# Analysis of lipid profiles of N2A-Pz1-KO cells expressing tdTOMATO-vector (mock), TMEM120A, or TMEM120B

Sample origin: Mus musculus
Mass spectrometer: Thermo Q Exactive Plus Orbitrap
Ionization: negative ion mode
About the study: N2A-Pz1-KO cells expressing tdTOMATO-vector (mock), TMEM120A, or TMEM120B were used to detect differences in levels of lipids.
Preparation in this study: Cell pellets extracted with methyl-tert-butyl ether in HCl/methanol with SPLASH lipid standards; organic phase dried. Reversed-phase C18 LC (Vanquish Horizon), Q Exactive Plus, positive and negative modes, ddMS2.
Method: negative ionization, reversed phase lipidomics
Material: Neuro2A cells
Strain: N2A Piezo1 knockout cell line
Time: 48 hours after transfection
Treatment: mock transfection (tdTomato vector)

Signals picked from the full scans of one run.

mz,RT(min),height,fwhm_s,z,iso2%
826.5975,13.69,7.8e5,12,1,-
1173.7622,13.69,3.8e5,12,-,-
596.5255,13.70,1.3e7,11,1,9
407.3892,13.70,1.0e6,16,1,-
658.5412,13.70,4.7e5,8,1,-
536.5044,13.70,4.1e5,9,-,-
409.4048,13.71,2.0e6,13,1,-
803.6020,13.71,1.3e6,15,-,-
742.5296,13.71,4.8e5,4,1,-
674.5143,13.72,1.5e6,12,1,14
752.5258,13.72,4.8e5,9,-,-
730.5400,13.72,4.7e5,9,-,-
1175.7778,13.73,1.1e6,9,1,42
691.5125,13.73,3.9e5,8,-,-
740.5241,13.73,4.8e6,10,-,-
798.2698,13.73,4.0e5,12,-,-
818.3099,13.75,1.5e8,12,1,6
880.3264,13.75,6.8e6,12,1,9
748.5311,13.75,2.3e6,9,1,-
312.2906,13.75,1.3e6,12,1,-
690.5091,13.75,8.8e5,9,-,-
804.2948,13.75,8.4e5,11,1,-
523.0202,13.75,4.7e5,15,-,-
780.5578,13.75,4.6e5,10,1,20
1042.5602,13.75,4.2e5,7,1,-
724.5292,13.76,7.4e6,9,1,13
795.2692,13.76,7.4e6,12,-,-
718.5307,13.76,2.9e6,10,-,-
741.5275,13.76,2.4e6,8,-,-
700.5297,13.76,2.3e6,9,-,-
728.5233,13.76,5.9e5,9,1,-
754.5421,13.76,5.6e5,17,-,-
823.2895,13.76,4.1e5,12,-,-
1014.5300,13.76,3.9e5,11,1,-
926.6122,13.77,7.4e5,14,-,-
354.3455,13.77,4.3e5,8,1,-
774.5463,13.78,6.3e5,8,1,-
423.4204,13.79,6.9e5,12,1,-
852.6152,13.79,5.9e5,14,1,19
844.6102,13.79,3.3e7,13,1,15
716.5243,13.79,2.9e7,10,1,-
868.6102,13.79,2.0e6,15,-,-
701.5329,13.79,1.0e6,10,1,-
719.5332,13.79,6.2e5,10,-,-
806.5946,13.79,4.5e5,12,-,-
353.3422,13.80,1.6e6,9,-,-
778.5417,13.80,3.6e5,10,1,-
750.5469,13.82,3.8e6,11,1,14
847.6195,13.82,1.1e6,13,1,-
869.6132,13.82,1.1e6,11,-,-
622.5415,13.82,4.9e5,11,1,-
927.6158,13.82,4.6e5,11,1,-
742.5396,13.83,2.6e7,12,1,11
794.2658,13.83,2.3e7,13,-,-
790.5412,13.83,1.3e7,10,1,13
796.2621,13.83,7.0e6,13,1,-
821.2837,13.83,5.0e6,13,1,-
297.1527,13.83,6.4e5,21,1,10
829.6167,13.85,5.1e5,15,1,-
339.1996,13.86,9.8e5,19,-,-
756.5574,13.86,4.6e5,28,1,-
778.5988,13.87,9.2e6,12,-,-
832.6081,13.89,2.2e6,14,1,17
828.6131,13.89,1.0e6,15,-,-
894.6259,13.89,8.0e5,12,1,-
766.5414,13.90,3.1e7,10,1,12
779.6022,13.90,4.3e6,11,1,6
325.1840,13.90,1.3e6,21,-,-
824.5429,13.90,3.8e5,13,-,-
733.5592,13.91,6.9e5,9,-,-
595.5415,13.92,6.6e5,10,1,14
790.5987,13.92,6.4e5,21,-,-
848.5455,13.92,4.5e5,10,-,-
816.5565,13.92,3.6e5,10,-,-
732.5559,13.93,1.4e6,9,-,-
311.1684,13.94,1.4e6,22,-,-
817.6455,13.94,1.3e6,11,-,-
676.5300,13.94,7.1e5,8,1,12
488.3822,13.94,3.9e5,10,1,-
804.6140,13.95,2.9e7,11,1,12
894.2599,13.95,8.9e6,9,1,31
792.5573,13.95,8.1e6,11,1,12
921.2781,13.95,3.7e6,10,1,-
265.1477,13.95,1.9e6,27,1,-
730.5396,13.95,1.1e6,9,1,-
859.6289,13.95,5.1e5,15,-,-
791.6023,13.96,3.6e5,19,-,-
918.3038,13.97,4.0e7,12,1,7
870.6259,13.97,2.6e6,15,1,-
886.6179,13.97,9.0e5,10,1,18
866.6309,13.97,4.0e5,9,1,-
980.3208,13.98,1.9e6,12,1,11
858.6256,13.98,8.7e5,18,-,-
818.6476,13.98,6.6e5,8,1,-
820.6089,13.99,5.9e6,11,1,14
726.5454,13.99,1.7e6,12,1,9
487.3788,13.99,9.6e5,11,-,-
583.5415,13.99,2.8e6,11,-,-
880.6673,13.99,1.5e6,11,1,16
830.6291,14.01,6.9e6,13,1,-
782.5728,14.01,4.5e5,9,1,-
702.5452,14.02,8.2e6,10,1,11
758.5732,14.02,6.0e5,11,-,-
367.3578,14.03,1.3e7,10,1,3
584.5450,14.03,1.1e6,12,-,-
854.6307,14.05,5.5e5,14,1,-
846.6261,14.06,3.5e7,13,-,-
848.6324,14.06,5.2e6,13,1,4
539.5151,14.06,7.9e5,11,1,-
718.5411,14.07,4.4e5,12,-,-
393.3735,14.08,1.7e6,11,1,4
843.6632,14.08,6.5e5,13,1,-
929.6310,14.08,6.2e5,16,1,11
777.5655,14.08,4.2e5,13,1,-
847.6294,14.09,1.8e7,13,-,-
624.5572,14.09,2.0e6,11,-,-
770.5629,14.09,6.8e5,5,1,-
203.0325,14.09,5.7e5,4,-,-
449.4361,14.10,5.2e5,15,1,-
908.6409,14.10,5.0e5,15,1,20
768.5573,14.11,5.5e6,12,1,-
625.5606,14.11,8.7e5,11,1,-
776.5619,14.11,8.2e5,12,-,-
994.2541,14.11,4.7e5,10,-,-
822.5802,14.11,4.6e5,14,1,-
752.5622,14.12,3.3e6,13,1,13
846.3432,14.12,9.9e5,10,-,-
869.6781,14.12,6.6e5,13,-,-
906.6825,14.12,4.8e5,12,-,-
849.6016,14.12,4.5e5,16,-,-
747.5642,14.12,4.4e5,12,1,-
728.5608,14.13,3.2e6,14,1,-
928.6276,14.13,1.0e6,16,-,-
203.0326,14.13,5.3e5,3,-,-
437.4361,14.13,5.0e5,14,-,-
599.4888,14.14,4.6e5,11,1,-
896.6411,14.14,4.2e5,17,1,-
744.5553,14.15,1.9e7,12,1,12
1018.2980,14.15,3.3e6,11,1,-
847.3465,14.15,3.7e5,11,-,-
818.6294,14.16,6.3e5,20,-,-
203.0325,14.17,6.2e5,3,-,-
794.5726,14.18,2.6e6,12,1,-
451.4517,14.18,1.1e6,13,1,5
1021.2725,14.18,4.7e5,11,-,-
650.5725,14.20,6.2e5,13,1,15
796.5789,14.20,3.8e5,10,-,-
872.6412,14.21,9.4e6,16,1,-
826.5594,14.21,5.6e5,12,-,-
778.5775,14.22,8.4e5,12,1,14
856.6468,14.24,5.0e5,15,-,-
381.3735,14.24,1.2e6,12,1,-
860.6416,14.24,6.5e5,13,1,14
888.6337,14.24,3.8e5,12,1,-
806.6299,14.26,8.6e6,12,1,14
760.5885,14.26,5.0e5,11,1,17
770.5730,14.27,3.4e6,12,1,13
625.5049,14.27,1.2e6,11,1,-
465.4674,14.30,3.8e5,21,1,-
898.6567,14.31,6.0e5,16,1,-
915.6523,14.31,3.8e5,15,1,-
623.5732,14.31,9.9e5,12,1,11
704.5614,14.31,5.5e5,13,1,19
832.6449,14.33,1.5e7,13,1,-
754.5784,14.33,1.4e6,13,1,-
651.5203,14.34,9.3e5,12,1,-
845.6785,14.35,2.0e6,13,1,-
914.6488,14.35,6.9e5,14,-,-
701.5372,14.37,5.4e5,12,-,-
730.5762,14.37,6.8e6,13,1,12
842.6760,14.38,4.0e5,12,1,21
646.5642,14.39,6.0e5,11,1,-
567.5468,14.39,3.8e5,10,1,-
858.6626,14.40,1.3e6,15,1,-
796.5886,14.40,6.6e5,13,1,-
780.5932,14.41,4.7e5,13,-,-
572.4318,14.41,4.3e5,11,-,-
871.6939,14.43,3.7e6,15,1,-
652.5883,14.43,2.2e6,10,1,10
677.5376,14.43,4.1e5,15,1,13
874.6570,14.44,6.5e6,13,1,16
687.5792,14.44,1.3e6,16,1,12
395.3892,14.45,5.2e6,10,1,-
757.5971,14.45,7.3e5,12,1,-
655.5627,14.45,4.4e5,12,1,14
868.6913,14.45,4.3e5,12,1,-
671.5266,14.47,3.9e5,11,-,-
756.5939,14.48,1.5e6,13,-,-
956.6611,14.48,3.7e5,13,1,22
901.6757,14.49,1.4e6,14,-,-
772.5888,14.49,1.2e6,12,1,-
421.4049,14.49,1.0e6,11,1,6
627.5206,14.50,2.1e6,11,1,9
900.6723,14.52,2.5e6,14,-,-
713.5946,14.52,4.2e5,14,-,-
678.6056,14.53,1.7e6,10,1,12
798.6041,14.53,7.3e5,12,-,-
859.6943,14.53,5.3e5,14,1,-
727.5737,14.53,4.7e5,15,1,12
681.5801,14.53,4.1e5,11,1,15
